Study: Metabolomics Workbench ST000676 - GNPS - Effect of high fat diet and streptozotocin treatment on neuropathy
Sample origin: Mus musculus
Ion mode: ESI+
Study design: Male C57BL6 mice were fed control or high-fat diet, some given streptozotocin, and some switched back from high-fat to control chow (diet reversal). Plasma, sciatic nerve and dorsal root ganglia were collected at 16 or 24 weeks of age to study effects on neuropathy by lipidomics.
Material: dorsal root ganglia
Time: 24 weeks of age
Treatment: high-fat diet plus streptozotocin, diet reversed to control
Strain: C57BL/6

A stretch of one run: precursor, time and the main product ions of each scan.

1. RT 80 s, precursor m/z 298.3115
123.1149:4 149.0221:4 149.1376:3 150.0249:4 151.0292:5 250.2545:7 256.9667:8 262.2540:5 263.2404:4 270.2781:4 280.2632:100 280.2956:4 281.1670:5 281.2479:9 298.3099:90

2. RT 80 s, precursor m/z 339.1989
59.0634:3 98.9736:2 107.0499:3 121.0280:6 135.0767:3 149.0597:23 149.0943:5 151.1534:2 158.0723:1 158.9924:3 161.0927:5 171.0744:4 175.1089:4 183.0830:3 189.1267:5 191.1773:2 196.0981:1 199.0706:3 199.1195:2 209.0702:2 211.0727:2 216.9494:1 217.1214:6 219.0220:2 227.0820:3 241.1696:3 256.9621:7 267.1406:7 279.1520:2 283.1453:9 283.1657:3 303.2766:1 321.1939:6 321.2813:9 322.2668:3 339.1960:100

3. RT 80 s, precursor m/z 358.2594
98.9734:4 119.0806:4 123.1164:4 133.1004:4 147.1186:5 165.0535:4 193.1228:13 199.1667:3 201.1274:6 211.1291:3 221.1158:17 225.1472:6 225.1609:3 228.0885:6 229.0429:7 253.1387:18 256.9646:41 277.1774:12 281.2092:29 281.2444:4 284.2328:7 285.2404:34 291.2399:3 297.9906:3 305.2783:5 309.2089:81 309.2443:5 323.2866:13 341.0928:100 341.1659:4 341.2063:4 341.2793:9 341.3029:13 341.3697:5 358.2593:30

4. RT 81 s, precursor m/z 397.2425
59.0627:100 71.0586:6 121.0277:16 135.0831:6 149.0590:81 149.1024:12 149.1300:6 219.1342:15 233.1535:15 240.1415:12 269.2346:4 338.9613:9 379.2223:35 379.2768:15 379.3070:15 379.3292:34 380.2945:15

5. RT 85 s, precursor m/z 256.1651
57.0742:13 59.0508:10 59.0618:6 71.0812:3 83.0833:5 83.0910:5 89.0579:4 97.0641:4 105.0334:45 109.1035:8 113.9563:11 119.0870:11 123.1160:6 127.0850:43 127.0927:9 154.9744:24 155.0064:3 163.0746:95 169.0960:13 173.0958:3 173.1274:10 174.0023:7 196.0059:4 197.1280:4 198.1141:11 203.1783:4 214.1470:86 239.1012:12 239.1279:100 239.1493:75

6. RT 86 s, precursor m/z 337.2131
59.0628:100 116.0518:4 215.1470:3 279.0930:6 319.2625:4 337.2163:87

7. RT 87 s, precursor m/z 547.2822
59.0628:13 89.0601:1 119.0848:2 125.0000:1 133.0856:2 177.1112:2 184.0730:15 185.0749:1 209.1099:3 247.2046:2 248.2109:3 269.2053:1 291.2344:4 292.2397:4 335.2528:1 336.2654:2 403.2394:3 404.2276:3 404.2553:3 441.2188:1 486.3394:1 489.2463:1 529.3636:2 530.3799:27 545.6370:2 547.2816:100

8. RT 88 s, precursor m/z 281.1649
149.0226:55 150.0264:71 151.0271:100 206.0888:7 207.0902:17 281.1630:25

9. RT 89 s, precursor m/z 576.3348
88.1122:16 146.9827:1 149.0243:2 177.1181:1 205.0834:1 206.0922:1 279.1621:3 280.1635:3 280.2642:1 281.1708:1 413.2920:2 455.1743:1 455.1982:1 459.2446:3 479.3785:2 479.3984:11 496.4240:30 516.2163:1 516.6766:2 518.3221:11 576.3334:100

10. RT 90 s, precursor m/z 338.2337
59.0630:100 60.0648:24 60.0832:23 107.0487:6 131.0793:5 135.0847:10 149.0963:4 163.1080:6 173.0951:3 187.1104:5 216.1422:10 254.1447:4 278.9609:8 280.2732:10 297.2283:18 320.2630:6 321.1768:8 321.2678:11 321.2957:15 338.2346:85

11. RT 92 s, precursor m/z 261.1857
93.0331:5 98.9748:14 99.9771:5 117.0684:2 121.0277:34 121.0661:5 121.0984:3 135.0810:6 145.0605:2 149.0579:71 149.0946:4 158.9901:3 159.0299:5 160.0005:3 160.0345:5 163.0733:3 163.1115:3 177.0933:5 180.1132:2 187.1159:5 191.1055:7 201.1241:2 203.1375:5 205.1211:4 226.1869:2 243.1785:4 244.2056:8 261.1836:100

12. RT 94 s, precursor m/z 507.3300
59.0644:1 105.0680:1 105.0748:1 119.0460:1 121.0610:1 203.1086:1 249.1137:3 294.0995:1 365.2653:1 366.2589:3 366.2780:5 369.1696:1 369.1859:1 369.3012:1 370.1846:1 384.1474:3 444.9858:1 490.2306:17 496.3581:6 505.7343:3 507.3324:100

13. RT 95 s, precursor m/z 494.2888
79.0525:3 121.1056:4 184.0771:6 277.2180:4 353.2728:100 364.1741:18 365.1878:5 421.2420:13 423.8800:7 450.2363:7 462.2851:11 476.2122:10 476.2296:28 477.3156:29 494.2924:69

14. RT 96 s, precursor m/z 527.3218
59.0627:2 135.0798:7 136.0896:2 149.0939:3 163.1409:2 191.1441:44 342.3083:4 386.2812:2 398.1556:2 398.1802:11 454.2321:5 467.1397:2 468.3042:1 483.1679:8 483.1928:12 509.2755:2 510.3066:18 510.3992:9 527.3180:100

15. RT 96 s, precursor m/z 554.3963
184.0726:10 478.3331:7 496.3412:100 554.3972:16

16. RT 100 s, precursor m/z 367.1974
59.0654:1 88.0810:1 88.1117:13 89.1146:6 133.0327:1 149.0623:1 179.0376:1 219.0735:1 231.0709:1 279.1539:1 280.1015:1 280.2563:1 299.1973:1 311.1255:1 322.3217:1 349.3095:1 367.1943:100

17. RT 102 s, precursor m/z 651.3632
282.2883:3 373.2133:100 522.3607:7 591.2254:4

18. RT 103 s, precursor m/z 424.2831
89.0602:3 133.0849:6 155.0088:29 239.1491:22 253.2522:11 407.2566:100 407.3382:31 424.2825:29

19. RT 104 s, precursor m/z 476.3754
67.0587:1 85.0310:1 145.0981:1 194.9969:1 251.0473:1 313.2771:3 353.2676:1 364.1706:2 415.2158:3 415.2428:1 418.3415:1 420.2352:1 433.2345:13 441.3076:2 458.1997:1 458.3644:1 459.2747:3 459.3268:1 474.8491:1 476.3728:100

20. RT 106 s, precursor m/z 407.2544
109.0982:3 129.1052:5 137.1338:1 149.0470:2 151.1532:2 155.0139:25 167.0311:1 253.2462:5 333.1861:3 347.1888:8 347.2083:4 349.2324:6 389.2191:3 407.2576:100

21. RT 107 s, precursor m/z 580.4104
184.0723:12 301.1432:14 302.1464:13 504.3549:4 522.3568:100 580.4126:22

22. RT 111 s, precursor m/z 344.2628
69.0721:1 81.0715:1 83.0868:1 87.0305:1 95.0853:1 98.9845:2 109.1030:1 123.1185:1 145.0287:1 174.9921:1 215.0239:1 240.2682:11 251.0524:1 253.2049:1 255.2126:2 291.2036:1 298.2582:8 303.1477:2 309.2823:1 327.0063:3 327.0790:18 327.1909:2 327.2313:6 344.2627:100

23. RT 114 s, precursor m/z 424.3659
89.0574:4 95.0846:4 133.0898:3 155.0097:34 239.1464:20 253.2498:8 257.2356:5 304.2284:17 323.2181:12 364.2605:8 407.2554:66 407.3407:100 407.3879:4 424.3660:87

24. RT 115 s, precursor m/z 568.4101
184.0726:12 492.3448:7 510.3568:100 568.4109:14

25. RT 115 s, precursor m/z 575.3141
59.0628:8 149.0229:7 150.0196:2 150.0300:1 205.0866:7 206.0901:4 279.1586:10 280.1626:12 296.1965:2 297.1610:1 297.2333:3 515.2617:3 558.2910:3 575.3123:100

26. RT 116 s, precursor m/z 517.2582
104.1079:8 105.0683:6 119.0871:27 133.0654:3 161.0204:6 293.0964:4 328.3114:5 397.2251:3 413.2738:8 414.2707:5 457.2010:4 457.2912:24 458.2975:100 517.2594:97

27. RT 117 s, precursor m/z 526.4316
89.0594:3 133.0839:5 155.0071:2 177.1117:4 221.1481:2 309.1939:1 327.1997:25 341.3101:19 421.2884:2 508.3074:3 509.4062:12 526.4346:100

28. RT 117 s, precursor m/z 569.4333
184.0729:8 493.3513:6 510.3574:15 511.3611:100

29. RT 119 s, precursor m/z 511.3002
86.0970:4 104.1073:23 105.1102:7 124.9995:7 184.0731:100 185.0760:34 328.2925:8 434.2760:3 493.3501:66 509.7332:6

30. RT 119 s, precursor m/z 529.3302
104.1076:6 162.9450:1 184.0698:1 192.9562:1 240.0990:1 242.9126:1 327.2941:2 409.2283:1 433.1952:1 445.2045:2 470.2851:1 489.2250:1 490.7798:1 492.2741:2 492.3029:1 492.3455:11 499.7936:5 527.6476:1 529.3316:100
